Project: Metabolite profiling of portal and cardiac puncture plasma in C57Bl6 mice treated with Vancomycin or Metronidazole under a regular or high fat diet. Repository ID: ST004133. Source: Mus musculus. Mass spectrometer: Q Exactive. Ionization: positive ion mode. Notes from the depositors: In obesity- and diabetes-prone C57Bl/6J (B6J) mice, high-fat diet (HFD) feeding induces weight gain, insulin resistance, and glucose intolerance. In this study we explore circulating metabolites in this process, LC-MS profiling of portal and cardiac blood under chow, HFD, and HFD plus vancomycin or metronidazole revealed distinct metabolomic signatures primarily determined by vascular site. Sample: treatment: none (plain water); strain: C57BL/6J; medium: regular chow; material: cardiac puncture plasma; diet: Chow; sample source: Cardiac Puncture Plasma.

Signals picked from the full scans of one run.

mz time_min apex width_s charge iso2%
300.287 6.13 4.5e5 5 1 -
628.323 6.13 3.3e5 4 1 -
477.167 6.13 2.3e5 3 1 -
146.979 6.13 1.6e6 6 - -
102.127 6.13 6.8e5 5 1 -
173.077 6.13 3.0e5 5 - -
173.106 6.14 1.0e6 4 1 -
201.112 6.14 5.8e5 3 1 -
136.075 6.14 2.7e5 4 1 -
516.298 6.15 1.0e6 6 - -
206.080 6.15 3.5e5 3 - -
245.087 6.15 2.8e5 4 1 -
292.225 6.16 3.0e5 3 1 -
101.070 6.17 4.7e5 17 - -
124.086 6.17 4.5e5 8 - -
199.062 6.17 2.6e5 6 - -
517.302 6.17 2.9e5 6 1 -
126.021 6.17 2.8e5 1 - -
221.044 6.17 2.3e5 2 - -
195.115 6.17 2.2e5 2 - -
75.099 6.17 2.2e5 7 - -
86.059 6.17 1.1e6 3 - -
124.075 6.18 3.6e5 3 - -
79.023 6.18 2.4e5 2 - -
103.955 6.18 2.2e5 6 - -
280.073 6.18 4.8e5 3 - -
132.047 6.18 3.0e5 3 - -
79.023 6.18 2.6e5 4 - -
354.135 6.19 5.6e5 3 - -
189.122 6.19 4.4e5 2 - -
232.062 6.19 1.9e6 3 - -
255.078 6.19 1.2e6 2 - -
353.097 6.19 6.1e5 1 - -
474.202 6.19 4.6e5 2 - -
418.131 6.19 3.3e5 1 - -
343.120 6.20 9.9e5 2 - -
77.037 6.20 8.8e5 2 - -
338.084 6.20 5.5e5 7 - -
91.053 6.20 5.2e5 2 - -
105.064 6.20 7.3e5 2 - -
543.236 6.21 3.0e6 2 1 -
208.048 6.21 1.2e6 1 - -
253.116 6.21 9.8e5 2 - -
247.079 6.21 9.6e5 1 - -
123.059 6.21 1.8e6 1 - -
78.045 6.21 1.6e6 2 - -
639.993 6.21 1.2e6 1 - -
227.058 6.22 1.4e6 2 - -
91.053 6.23 1.4e6 2 - -
208.042 6.24 2.4e6 5 - -
188.021 6.24 1.6e6 3 - -
78.045 6.25 3.0e6 2 - -
640.002 6.25 2.5e6 2 - -
331.065 6.25 2.2e6 3 - -
282.061 6.25 1.0e6 2 - -
160.056 6.25 9.0e5 3 - -
332.060 6.26 1.2e6 3 - -
144.080 6.26 3.0e6 2 - -
107.048 6.26 1.5e6 3 - -
120.056 6.26 1.0e6 2 - -
77.037 6.26 2.6e6 2 - -
126.065 6.27 2.2e6 2 - -
78.045 6.27 2.4e6 1 - -
159.997 6.28 2.0e6 5 - -
194.036 6.29 1.2e6 2 - -
127.020 6.29 1.6e6 2 - -
221.090 6.30 1.9e6 3 - -
211.061 6.30 1.9e6 1 - -
213.058 6.30 7.9e5 1 - -
253.031 6.30 2.1e6 2 - -
501.063 6.30 1.7e6 2 - -
108.011 6.30 1.7e6 2 - -
376.048 6.30 1.5e6 2 - -
523.045 6.30 7.5e5 3 - -
127.021 6.31 1.5e6 2 - -
130.158 6.31 1.3e6 6 - -
143.048 6.31 4.9e5 1 - -
103.053 6.31 6.5e5 1 - -
333.124 6.31 4.4e5 2 - -
273.017 6.32 5.9e5 2 - -
354.135 6.32 2.8e5 3 - -
502.290 6.33 3.0e6 3 1 -
169.985 6.33 9.3e5 3 - -
151.096 6.33 6.5e5 15 - -
319.109 6.33 6.3e5 3 - -
199.041 6.33 4.3e5 3 - -
219.075 6.33 3.5e5 2 - -
110.019 6.33 2.7e5 2 - -
464.311 6.33 2.4e5 1 - -
182.984 6.33 1.7e6 17 - -
341.081 6.33 3.2e5 2 - -
391.281 6.33 2.8e5 16 - -
144.981 6.34 1.6e6 7 - -
286.272 6.34 8.0e5 2 1 -
146.979 6.34 6.4e5 6 - -
451.087 6.34 6.0e5 3 - -
278.123 6.34 2.6e5 3 - -
387.081 6.34 2.6e5 3 - -
256.174 6.34 2.3e5 2 - -
240.179 6.34 2.1e5 3 - -
